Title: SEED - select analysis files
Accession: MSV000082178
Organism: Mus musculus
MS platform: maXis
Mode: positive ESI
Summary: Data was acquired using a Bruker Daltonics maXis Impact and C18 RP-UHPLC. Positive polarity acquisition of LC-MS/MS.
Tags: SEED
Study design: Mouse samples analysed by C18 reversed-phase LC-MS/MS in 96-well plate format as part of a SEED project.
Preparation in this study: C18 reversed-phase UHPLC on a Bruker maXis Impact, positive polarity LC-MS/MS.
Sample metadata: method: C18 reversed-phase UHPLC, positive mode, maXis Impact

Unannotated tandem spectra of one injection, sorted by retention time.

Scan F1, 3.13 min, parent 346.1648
mz,intensity
84.082,8
110.072,7
156.081,4
185.083,24
186.092,17
246.112,19
284.129,27
285.136,99
286.142,22
346.166,100

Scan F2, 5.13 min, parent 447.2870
mz,intensity
157.103,6
225.170,3
429.257,4
445.276,41
447.287,100

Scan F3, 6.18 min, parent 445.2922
mz,intensity
105.071,6
119.086,7
149.098,7
159.119,6
161.132,8
191.105,7
369.281,7
429.234,12
443.284,16
445.293,100

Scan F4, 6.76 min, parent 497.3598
mz,intensity
109.103,5
121.102,8
133.101,4
135.120,6
163.148,5
189.166,5
203.181,4
495.238,4
495.311,12
497.360,100

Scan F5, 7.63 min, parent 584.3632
mz,intensity
543.337,11
544.343,4
559.298,3
561.348,100
562.349,37
563.354,6
579.358,22
580.362,6

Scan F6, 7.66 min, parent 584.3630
mz,intensity
279.234,4
531.305,4
543.339,9
544.343,3
561.348,100
562.351,34
563.351,9
579.357,22
580.359,6

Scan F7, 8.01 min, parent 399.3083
mz,intensity
337.207,11
373.195,5
399.308,100

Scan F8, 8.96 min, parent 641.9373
mz,intensity
175.133,10
641.941,100

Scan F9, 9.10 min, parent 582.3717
mz,intensity
87.045,11
582.368,100

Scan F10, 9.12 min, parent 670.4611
mz,intensity
117.093,4
157.107,3
351.299,3
670.458,100

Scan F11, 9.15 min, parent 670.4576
mz,intensity
669.442,17
669.950,11
670.459,100

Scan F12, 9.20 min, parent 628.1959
mz,intensity
223.065,52
225.044,19
285.010,31
299.062,39
300.065,12
355.071,100
356.071,40
357.069,21
359.028,21
371.102,29

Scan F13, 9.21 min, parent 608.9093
mz,intensity
87.046,53
223.067,31
285.010,29
299.066,17
355.072,79
356.070,26
371.104,21
547.274,18
607.298,100
607.400,24

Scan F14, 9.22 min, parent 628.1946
mz,intensity
223.065,63
225.045,24
285.011,37
299.063,52
300.063,13
355.071,100
356.070,35
357.068,20
359.030,22
371.102,22

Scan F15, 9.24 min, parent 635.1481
mz,intensity
223.065,8
225.060,10
227.048,7
301.059,6
357.072,11
358.071,9
359.072,6
633.151,100
633.422,6
635.152,40

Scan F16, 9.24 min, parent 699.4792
mz,intensity
117.091,8
175.135,5
389.251,2
447.296,2
621.408,3
699.478,100

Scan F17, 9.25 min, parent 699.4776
mz,intensity
117.091,6
157.107,2
175.134,8
186.126,2
233.180,2
389.244,3
447.294,4
621.428,2
679.454,3
699.479,100

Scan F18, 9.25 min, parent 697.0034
mz,intensity
117.089,84
175.135,100
233.173,44
389.247,42
447.291,51
505.339,44
693.452,65
694.467,53

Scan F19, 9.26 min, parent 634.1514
mz,intensity
223.065,29
224.064,25
225.062,30
287.008,23
300.064,32
302.063,25
356.072,36
357.070,66
358.069,55
634.150,100

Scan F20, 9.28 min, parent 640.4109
mz,intensity
87.045,6
417.249,3
617.407,8
617.905,5
637.386,2
638.396,2
640.411,100

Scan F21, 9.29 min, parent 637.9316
mz,intensity
87.045,100
617.411,33
617.914,19
635.148,72
635.428,26
636.157,19

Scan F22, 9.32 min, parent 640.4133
mz,intensity
87.045,9
203.126,3
417.246,2
617.410,5
617.907,4
640.410,100

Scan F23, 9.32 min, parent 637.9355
mz,intensity
87.045,100
117.092,21
157.121,19
203.132,24
475.286,20
617.404,28
617.920,27
635.143,53

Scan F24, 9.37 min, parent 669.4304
mz,intensity
87.046,16
203.127,3
646.427,5
646.946,2
669.433,100

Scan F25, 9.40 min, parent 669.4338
mz,intensity
87.045,9
203.129,2
261.170,2
284.822,2
646.429,6
646.933,3
647.454,2
669.430,100

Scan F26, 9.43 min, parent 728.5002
mz,intensity
117.092,4
724.814,5
725.146,11
725.490,9
725.822,6
726.167,5
726.543,3
728.500,100

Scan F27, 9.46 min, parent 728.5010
mz,intensity
117.092,7
724.816,12
725.150,19
725.494,25
725.824,20
726.159,8
726.488,5
728.497,100

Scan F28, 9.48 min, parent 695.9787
mz,intensity
87.045,100
145.088,15
190.903,19
203.126,27
675.451,51
675.962,32

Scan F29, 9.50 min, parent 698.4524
mz,intensity
87.045,8
223.067,6
285.010,4
299.063,7
355.070,10
359.027,6
371.099,3
675.450,6
675.953,4
698.453,100

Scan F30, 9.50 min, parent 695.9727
mz,intensity
87.045,100
88.051,22
117.091,19
145.089,29
203.129,48
675.448,48
675.939,19
675.973,28
676.450,26
693.474,19

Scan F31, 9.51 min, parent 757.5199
mz,intensity
117.093,4
175.130,4
186.125,5
757.521,100

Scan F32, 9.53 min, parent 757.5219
mz,intensity
117.093,4
186.125,2
233.174,3
757.519,100

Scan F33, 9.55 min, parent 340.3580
mz,intensity
88.078,15
340.360,100

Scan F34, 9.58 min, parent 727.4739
mz,intensity
87.046,7
203.129,2
261.165,1
704.488,2
704.973,2
724.812,8
725.153,11
725.494,15
725.832,11
727.475,100

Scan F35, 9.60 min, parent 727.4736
mz,intensity
87.046,8
157.121,1
591.373,2
704.479,3
704.973,2
724.811,7
725.152,8
725.492,14
725.829,13
727.474,100

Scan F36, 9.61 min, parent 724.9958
mz,intensity
87.045,100
203.128,34
261.170,20
704.469,39
704.980,37
705.472,17

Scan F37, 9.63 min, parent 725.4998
mz,intensity
87.046,70
646.454,9
704.474,28
704.976,19
705.471,12
725.500,100

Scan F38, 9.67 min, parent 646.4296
mz,intensity
157.122,9
484.734,4
623.423,5
623.931,4
646.428,100

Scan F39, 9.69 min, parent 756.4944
mz,intensity
87.046,10
157.122,3
203.130,5
261.172,2
733.487,4
733.991,3
756.497,100

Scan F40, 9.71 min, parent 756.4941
mz,intensity
87.045,14
203.129,3
475.288,1
733.497,2
733.978,1
756.496,100

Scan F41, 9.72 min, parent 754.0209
mz,intensity
87.045,100
117.092,20
200.125,21
203.130,26
261.175,35
341.194,17
475.298,17
733.494,33
733.988,26
751.488,19

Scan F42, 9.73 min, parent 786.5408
mz,intensity
115.076,3
158.966,2
233.179,2
505.338,3
621.406,3
679.470,3
756.498,4
757.003,4
786.544,100

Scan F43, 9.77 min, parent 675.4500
mz,intensity
157.123,4
652.451,7
652.950,5
673.453,5
675.451,100

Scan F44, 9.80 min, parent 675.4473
mz,intensity
157.126,7
652.438,6
673.448,5
675.450,100

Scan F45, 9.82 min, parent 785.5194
mz,intensity
87.046,11
200.122,2
203.128,4
261.171,2
762.518,3
763.027,4
782.187,5
783.187,5
783.524,2
785.518,100

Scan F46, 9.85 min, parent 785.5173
mz,intensity
87.046,10
145.086,4
203.131,3
229.143,2
763.016,4
763.516,2
782.197,2
783.187,3
783.538,2
785.516,100

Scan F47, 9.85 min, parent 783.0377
mz,intensity
87.044,100
117.092,65
200.123,42
203.129,82
229.144,43
725.854,47
762.507,43
763.011,42
781.187,40

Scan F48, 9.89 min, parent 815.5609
mz,intensity
175.134,5
621.416,3
785.520,5
786.013,3
815.562,100

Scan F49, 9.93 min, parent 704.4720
mz,intensity
87.046,4
157.123,4
226.953,10
429.336,6
681.467,5
704.473,100

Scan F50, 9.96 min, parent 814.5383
mz,intensity
87.046,9
117.094,2
200.121,2
203.128,4
216.924,2
418.262,2
792.031,2
812.081,2
814.537,100

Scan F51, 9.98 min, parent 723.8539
mz,intensity
380.247,45
380.748,62
409.272,65
447.300,40
448.303,46
496.330,36
554.366,38
621.423,41
719.993,48
720.500,100

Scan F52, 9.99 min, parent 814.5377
mz,intensity
87.046,9
203.129,3
229.145,2
258.166,2
341.189,2
475.291,2
791.521,2
792.026,2
812.057,2
814.537,100

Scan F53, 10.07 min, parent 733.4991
mz,intensity
87.045,5
90.978,6
226.951,13
429.341,5
710.993,6
733.491,100

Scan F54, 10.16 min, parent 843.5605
mz,intensity
87.046,10
187.097,3
200.122,3
203.128,8
261.172,3
821.060,3
841.083,3
843.557,100

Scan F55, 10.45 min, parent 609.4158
mz,intensity
87.047,4
90.978,4
265.963,4
362.824,7
609.415,100

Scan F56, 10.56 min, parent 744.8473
mz,intensity
117.092,5
158.966,8
175.133,6
226.953,10
438.793,5
467.306,6
496.335,9
525.367,6
737.507,8
744.847,100

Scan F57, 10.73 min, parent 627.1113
mz,intensity
90.978,36
117.092,26
158.965,55
216.923,60
226.954,100
313.195,28
389.252,42
505.334,27
563.382,27
624.036,67

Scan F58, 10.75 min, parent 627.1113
mz,intensity
90.976,26
158.965,71
216.923,44
226.952,100
351.226,17
355.080,25
447.293,20
563.378,19
621.428,34
624.036,48

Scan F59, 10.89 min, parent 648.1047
mz,intensity
158.966,12
175.034,4
216.926,4
226.955,12
380.249,6
438.292,6
447.291,5
632.105,5
646.444,4
648.108,100

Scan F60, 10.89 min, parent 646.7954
mz,intensity
90.979,41
158.964,46
226.950,100
389.253,28
447.299,27
467.309,28
468.308,32
621.423,37
